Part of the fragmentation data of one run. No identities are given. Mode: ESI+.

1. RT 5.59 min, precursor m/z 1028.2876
Strong at m/z 89.055,133.078,177.100.
Medium at m/z 87.039,102.061,124.072,144.068,146.083,155.089,166.079,188.091,221.124.
Weak at m/z 113.053,115.069,117.084,131.061,134.081,157.076,159.091,168.096,175.086,190.107,199.112,201.097,210.102,232.114,254.127,265.148.

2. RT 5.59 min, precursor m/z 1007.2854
Strong at m/z 89.054,133.077,177.100.
Medium at m/z 87.039,102.061,117.084,124.072,144.067,146.084,166.079,188.091,210.102,221.124.
Weak at m/z 80.051,115.067,131.063,155.089,157.076,159.091,168.097,175.084,178.103,199.114,212.118,232.114,235.777,254.126,265.145.

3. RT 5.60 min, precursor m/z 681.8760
Strong at m/z 89.056,102.063,124.075,133.080,177.104.
Medium at m/z 73.026,80.052,87.041,144.070,146.087,166.082,221.128.
Weak at m/z 113.055,115.071,117.086,131.063,134.083,155.092,159.094,168.099,175.087,178.107,188.094,190.111,210.107,232.118,437.216,481.240.

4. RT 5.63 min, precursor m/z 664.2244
Strong at m/z 89.057,102.065,124.077,133.082,177.106.
Medium at m/z 73.027,80.053,87.042,144.072,146.089,166.084,188.097,210.110,221.130.
Weak at m/z 113.056,117.088,131.066,134.085,155.095,168.101,175.088,190.114,232.121,393.197,525.271,569.297,613.320,657.346.

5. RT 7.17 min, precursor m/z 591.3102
Strong at m/z 180.101,301.155.
Medium at m/z 123.042,181.084,255.119,302.158,303.169,466.233.
Weak at m/z 123.079,133.084,137.058,137.096,144.076,165.088,179.065,183.060,193.082,195.097,197.076,209.078,237.108,251.123,271.117,307.150,311.151,329.157,467.228,589.298.

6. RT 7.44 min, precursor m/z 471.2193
Strong at m/z 97.065,99.045,115.074,123.042,123.081,139.007,181.084,193.084,195.101,197.078,207.100,209.076,221.112,223.094,251.123,255.119,267.122,283.115.
Medium at m/z 101.059,109.102,113.058,121.061,124.083,149.096,153.089,211.091,251.091,271.117.

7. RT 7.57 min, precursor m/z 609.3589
Strong at m/z 609.359.
Medium at m/z 123.042.
Weak at m/z 95.088,97.065,113.061,123.081,137.058,179.067,179.106,181.085,193.083,195.096,197.077,207.097,209.079,211.093,223.095,237.111,251.125,253.143,255.120,265.106,295.114,295.152,309.131,321.134,339.141,551.356.

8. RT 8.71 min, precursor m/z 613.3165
Strong at m/z 123.043,123.081,137.059,179.068,179.105,181.084,183.063,195.102,197.079,209.080,223.096,235.131,237.108,251.125,253.102,255.121,267.120,295.114,295.153,307.151,311.147,313.163,323.149,329.156,341.160,369.185,611.305.
Medium at m/z 283.118.

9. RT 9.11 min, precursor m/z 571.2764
Strong at m/z 123.042,137.058,181.084,183.065,193.085,195.100,197.079,209.081,223.094,235.131,237.110,253.106,255.122,267.120,295.152,311.146,329.160.
Medium at m/z 123.081,139.075,165.053,179.070,211.093,221.117,251.128,253.142,297.132,309.131,313.164.

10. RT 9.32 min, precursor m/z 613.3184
Strong at m/z 123.043,123.081,181.084,195.100,197.079,209.078,237.108,295.153,329.157,341.160.
Medium at m/z 137.058,193.084,211.094,221.117,223.092,235.131,249.111,253.107,255.121,267.124,279.122,309.134,311.147,323.149,325.164,327.138,353.157,611.343.

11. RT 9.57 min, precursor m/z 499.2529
Strong at m/z 123.043,137.058,177.089,181.085,193.084,195.101,209.079,235.130,237.111.
Medium at m/z 123.081,137.096,139.073,163.075,165.051,179.068,179.105,197.078,221.118,223.095,251.124,253.106,255.121,267.119,293.136,295.153,497.238,497.275,499.253.

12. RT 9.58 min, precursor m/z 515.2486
Strong at m/z 123.042,123.081,137.059,181.085,195.100,197.079,209.078,223.094,237.109,251.125,255.123,267.120,311.147.
Medium at m/z 121.101,137.096,139.073,165.091,183.064,193.084,239.089,253.143,256.267,269.139,271.114,283.263,325.163,385.185,513.265.

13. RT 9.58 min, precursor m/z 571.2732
Strong at m/z 123.042,123.081,137.057,179.066,179.108,181.085,183.063,193.082,195.099,197.078,209.078,211.092,223.093,237.109,253.103,253.142,255.121,267.121,283.114,295.116,295.154,311.148,313.160,329.159.
Medium at m/z 121.064,177.087,327.143,341.158.

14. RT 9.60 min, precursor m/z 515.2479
Strong at m/z 123.043,123.080,137.057,181.084,195.100,197.080,209.078,237.111,255.120.
Medium at m/z 97.066,113.061,121.064,139.076,153.091,177.090,179.069,179.107,183.063,193.083,211.093,235.135,237.143,251.128,253.105,256.264,267.118,311.148,513.270.

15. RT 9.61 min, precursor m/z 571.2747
Strong at m/z 123.042,123.080,137.058,179.067,179.106,181.084,193.083,195.101,197.079,209.077,237.109,251.124,253.105,255.121,267.122,295.152,323.146,325.165,329.157.
Medium at m/z 191.068,211.094,223.095,253.140,283.115,313.165,515.444,569.292,571.273.

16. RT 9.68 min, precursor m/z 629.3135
Strong at m/z 123.042,123.081,137.058,181.083,183.063,193.085,195.100,197.080,209.078,237.109,253.104,253.139,255.122,267.121,295.153,311.146,323.147,327.141,329.159,341.156,627.311,627.496.
Medium at m/z 223.096,309.132,325.163,327.177,369.187,385.181.

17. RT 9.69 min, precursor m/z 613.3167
Strong at m/z 123.042,137.057,179.070,179.105,181.083,183.063,193.084,195.099,197.081,209.079,221.116,223.094,237.109,251.124,253.107,255.122,277.140,295.116,295.150,309.130,311.147,313.164,323.147,329.157,341.157,353.159,611.305,613.321.

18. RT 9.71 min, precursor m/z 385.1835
Strong at m/z 109.103,123.043,123.081,137.058,181.085,183.063,197.079,223.095,237.109,255.122.
Medium at m/z 93.072,97.067,121.062,121.102,137.097,138.064,139.075,165.053,179.070,179.106,195.100,209.079,225.073,253.106,253.142,256.122,383.210,385.178.

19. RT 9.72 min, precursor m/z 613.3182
Strong at m/z 121.064,123.043,123.080,137.059,139.074,179.066,179.106,181.084,193.084,195.101,197.080,209.079,211.096,235.131,237.111,253.105,255.123,277.141,283.116,295.152,309.168,311.145,313.165,323.146,329.156,341.158,611.306,613.327.

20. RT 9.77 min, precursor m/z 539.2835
Strong at m/z 123.042,123.081,137.058,177.088,181.083,197.079,209.080,223.096,235.132,237.110,282.278,293.137,295.114,295.151.
Medium at m/z 97.066,109.101,113.060,123.117,179.066,179.107,193.083,195.099,221.115,256.265,265.106,267.120,279.119,539.288.

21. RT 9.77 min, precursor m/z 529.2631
Strong at m/z 123.042,123.081,137.058,179.106,181.084,193.083,195.099,197.078,207.099,209.079,211.095,223.093,237.110,255.122,265.107,267.121,325.163,529.265.
Medium at m/z 99.045,111.080,113.060,165.053,179.069,193.121,251.127,253.102,283.115,329.154.

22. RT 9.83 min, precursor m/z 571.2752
Strong at m/z 123.042,123.081,137.058,181.085,195.100,197.078,209.079,237.110,251.124,255.120,267.122,295.152,311.147,325.162,329.157.
Medium at m/z 177.089,193.084,211.096,235.131,239.090,253.107,271.115,309.130,309.171,313.123,313.164,341.158,569.296.

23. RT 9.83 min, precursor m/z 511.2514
Strong at m/z 123.042,123.080,179.107,181.084,193.084,195.100,197.079,207.100,209.079,221.116,223.095,237.111,251.125,256.262,265.107,267.120,295.150,511.254.
Medium at m/z 137.058,179.070,235.133,239.089,253.105,265.141,283.263,323.142,325.165,509.244.

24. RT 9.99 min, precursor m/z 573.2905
Strong at m/z 123.043,123.080,137.058,139.075,181.083,193.084,195.100,197.079,209.079,211.094,237.110,251.125,255.120,283.115,295.151,311.146,329.158,571.472.
Medium at m/z 113.061,177.091,179.068,223.094,253.107,267.124,269.137,313.161,323.148,571.318.

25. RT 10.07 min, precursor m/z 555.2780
Strong at m/z 123.042,123.081,137.058,179.070,181.083,193.085,195.100,197.078,209.079,237.109,251.127,253.106,255.121,267.121,295.152,311.147,552.635,553.267.
Medium at m/z 177.090,179.107,223.095,253.142,281.135,283.115,309.132,309.166,313.161,551.638.

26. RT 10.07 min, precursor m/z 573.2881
Strong at m/z 123.042,123.082,137.058,179.069,181.084,183.063,195.101,197.079,209.078,237.111,255.120,267.121,295.154,311.146,313.162,329.158,515.446,571.307,571.470.
Medium at m/z 165.053,177.088,179.104,193.085,211.094,223.093,253.141,325.165,341.159.

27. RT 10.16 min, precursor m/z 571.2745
Strong at m/z 123.042,123.081,137.058,179.070,181.085,193.084,195.100,197.079,209.079,237.110,251.124,253.105,255.122,267.121,295.152,311.145,325.163,329.158,569.293.
Medium at m/z 121.063,165.054,179.105,221.113,223.095,253.142,269.136,295.114,309.128.

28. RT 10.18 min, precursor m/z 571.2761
Strong at m/z 123.042,123.081,137.058,179.069,181.084,193.084,195.100,197.079,209.078,223.095,237.110,253.106,255.121,267.120,295.152,311.148,313.164,329.157.
Medium at m/z 121.063,139.074,165.052,183.063,211.094,235.129,251.124,281.139,325.164,569.294.

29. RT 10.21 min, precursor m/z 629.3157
Strong at m/z 123.042,123.081,137.058,179.068,181.084,193.084,195.101,197.080,209.079,237.110,253.103,255.121,267.122,295.155,311.147,313.162,323.149,325.161,327.140,329.158,341.157,627.331.
Medium at m/z 211.095,223.095,235.131,265.143,283.116,629.310.

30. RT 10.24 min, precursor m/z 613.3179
Strong at m/z 123.043,123.081,137.056,177.089,181.083,195.099,197.080,209.079,223.094,237.111,251.127,253.107,255.122,295.151,311.146,313.163,323.146,325.164,329.158,341.160,611.324,613.323.
Medium at m/z 235.131,267.122,295.119,307.153,309.165,369.188.

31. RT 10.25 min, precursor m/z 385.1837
Strong at m/z 123.042,123.082,181.084,183.062,255.121.
Medium at m/z 99.043,101.060,109.102,113.061,121.062,137.059,138.064,139.077,163.074,165.050,169.088,177.090,179.067,179.104,193.084,195.101,197.078,221.115,223.093,237.109,253.105,256.125,385.182.

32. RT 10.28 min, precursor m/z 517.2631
Strong at m/z 97.065,123.042,123.081,181.085,183.064,195.099,197.079,209.080,237.110,255.120,515.444.
Medium at m/z 109.101,137.058,137.097,139.075,165.090,179.071,179.104,193.085,211.093,223.095,235.132,251.125,253.105,267.122,295.154,515.368,517.271.

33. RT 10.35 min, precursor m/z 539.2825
Strong at m/z 109.102,123.042,123.081,137.057,179.068,181.085,193.083,195.098,209.079,237.109,251.127,279.123,282.280,295.116,295.155.
Medium at m/z 137.096,169.086,177.092,179.105,197.079,223.097,267.120,277.141,293.138,293.172,309.130,537.269,539.281.

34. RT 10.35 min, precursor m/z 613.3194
Strong at m/z 123.042,137.058,177.088,179.068,181.085,195.101,197.078,209.079,221.113,235.129,237.111,251.126,253.142,255.120,267.120,295.153,309.135,309.166,311.147,313.164,323.149,325.163,329.157,341.157,613.328.
Medium at m/z 223.094,253.103,611.347.

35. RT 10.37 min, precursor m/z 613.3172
Strong at m/z 123.042,123.081,137.058,181.082,183.063,195.100,197.079,209.078,221.115,223.094,235.131,237.111,251.125,255.122,267.121,295.153,307.154,309.132,311.148,313.165,329.159,341.157,613.323.
Medium at m/z 179.069,193.083,239.089,325.166,367.169.

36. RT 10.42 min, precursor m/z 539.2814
Strong at m/z 123.042,181.085,237.110,282.279.
Medium at m/z 109.066,121.062,123.081,137.059,137.096,177.089,179.068,179.106,193.084,195.100,209.080,223.096,235.132,251.123,253.103,277.142,279.119,283.118,293.137,295.116,295.151,351.177,537.312,539.276.

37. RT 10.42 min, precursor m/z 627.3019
Strong at m/z 123.043,137.057,179.068,181.084,195.100,197.079,209.077,223.094,237.112,255.121,295.152,311.146,323.147,325.163,329.158,341.160,624.029.
Medium at m/z 123.082,183.065,193.086,251.125,253.105,267.122,313.162,327.145,353.158,369.187,625.321.

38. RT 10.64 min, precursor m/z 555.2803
Strong at m/z 97.066,109.102,111.081,123.042,123.081,124.087,137.059,139.074,177.090,179.069,181.086,193.085,195.099,197.078,209.078,223.092,237.111,251.127,253.104,255.121,293.135,295.115,295.151,311.147,325.163,552.641,555.278.
Medium at m/z 553.286.

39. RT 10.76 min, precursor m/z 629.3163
Strong at m/z 123.042,124.088,137.057,181.083,195.099,197.078,237.111,255.123,295.153,311.147,325.161,329.159,627.530.
Medium at m/z 123.080,139.076,179.105,193.083,209.079,211.094,223.095,235.130,253.106,253.143,267.120,309.132,313.162,323.148,341.157.

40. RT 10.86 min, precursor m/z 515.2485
Strong at m/z 97.066,115.076,121.102,123.042,123.081,124.086,137.057,181.085,195.101,197.078,237.110,251.125,255.120,267.122.
Medium at m/z 109.066,111.044,121.063,137.097,139.075,163.074,169.089,179.070,183.063,209.080,253.105,325.162,513.269,515.242.

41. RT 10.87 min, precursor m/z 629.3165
Strong at m/z 123.042,137.058,181.084,197.080,209.079,237.110,255.120,311.148,313.163,329.158,627.533.
Medium at m/z 97.065,109.101,121.102,123.083,124.087,151.076,177.089,193.084,195.101,253.106,295.152,323.145,325.163,327.142,341.157,369.187,629.324.

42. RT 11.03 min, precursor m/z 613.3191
Strong at m/z 97.065,123.043,123.081,124.087,137.058,179.107,181.084,183.062,193.084,195.101,197.080,209.080,237.114,253.104,255.120,295.153,309.129,311.148,313.164,329.158,341.160,613.324.
Medium at m/z 139.075,251.126,309.167,323.146,327.139,611.337.

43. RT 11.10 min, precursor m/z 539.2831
Strong at m/z 123.043,123.081,282.281.
Medium at m/z 97.065,109.102,121.102,124.088,137.058,137.095,177.090,179.070,179.107,181.084,193.085,195.101,197.079,209.080,221.117,223.093,235.130,237.111,251.125,283.285,293.135,295.153,299.305,309.132,539.284.

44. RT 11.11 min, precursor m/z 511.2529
Strong at m/z 123.042,123.081,124.087,181.085,223.095,237.111.
Medium at m/z 97.065,111.081,121.063,137.096,151.148,163.076,177.091,179.068,193.085,193.122,195.101,207.101,209.079,235.131,251.127,254.249,255.121,267.119,282.281,295.118,509.259,511.251.

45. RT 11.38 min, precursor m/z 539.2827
Strong at m/z 123.041,123.080,124.087,237.111,282.280,295.152.
Medium at m/z 97.066,113.060,123.116,137.057,137.097,139.074,179.108,181.084,181.122,193.084,195.101,209.078,223.095,235.096,255.120,277.140,281.294,283.284,295.117,299.305,537.261,539.277.

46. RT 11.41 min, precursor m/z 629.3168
Strong at m/z 123.042,123.082,124.087,181.085,183.064,193.084,195.101,197.078,209.079,255.120,295.153,311.146,323.149,325.165,329.157,341.160.
Medium at m/z 97.065,125.060,137.057,137.097,139.076,207.098,223.095,237.115,309.168,313.162,327.140,387.199.

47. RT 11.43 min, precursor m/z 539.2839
Strong at m/z 123.042,123.080,124.088,237.112,282.281,295.152,299.304.
Medium at m/z 97.065,99.045,121.102,165.090,177.091,179.069,179.108,181.084,193.083,195.103,209.079,223.096,235.130,251.126,279.119,281.295,293.136,307.153,351.180,537.264,539.285.

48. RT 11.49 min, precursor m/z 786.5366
Strong at m/z 124.088,551.330,607.392.
Medium at m/z 123.042,495.266,496.270,552.331,608.393,663.454,664.460.
Weak at m/z 122.097,123.082,125.091,137.057,181.085,193.085,195.099,197.079,209.077,237.112,255.122,329.159,369.189,387.199,411.200,425.213,427.223,439.221.

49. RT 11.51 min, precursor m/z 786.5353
Strong at m/z 124.087,551.330,607.393,663.455.
Medium at m/z 495.268,552.335,608.397,664.456.
Weak at m/z 123.043,125.092,137.058,181.085,195.099,197.079,209.078,237.111,255.120,329.157,387.199,439.203,443.225,496.272,609.401,665.462.

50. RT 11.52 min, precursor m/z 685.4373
Strong at m/z 685.437.
Weak at m/z 99.044,123.042,123.081,124.087,137.057,139.076,179.108,181.086,193.085,195.100,197.078,209.078,223.095,237.112,251.124,253.108,255.119,295.148,311.147,329.157,341.157,369.188,381.187,383.170,385.182,387.202,683.600.

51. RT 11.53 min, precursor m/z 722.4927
Strong at m/z 495.268,551.329,552.332,607.393,608.396,663.456,685.438.
Medium at m/z 439.205,496.271,664.459.
Weak at m/z 123.043,123.081,137.059,181.084,197.079,209.078,255.124,329.158,440.208,497.273,553.336,609.397,665.461,686.442.

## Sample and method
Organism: Homo sapiens
MS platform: maXis
Extract: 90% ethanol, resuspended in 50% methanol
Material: feces (swab extract)
Method: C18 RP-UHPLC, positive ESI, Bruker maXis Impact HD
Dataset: feeding study
Keywords: human, fecal, swab wash test
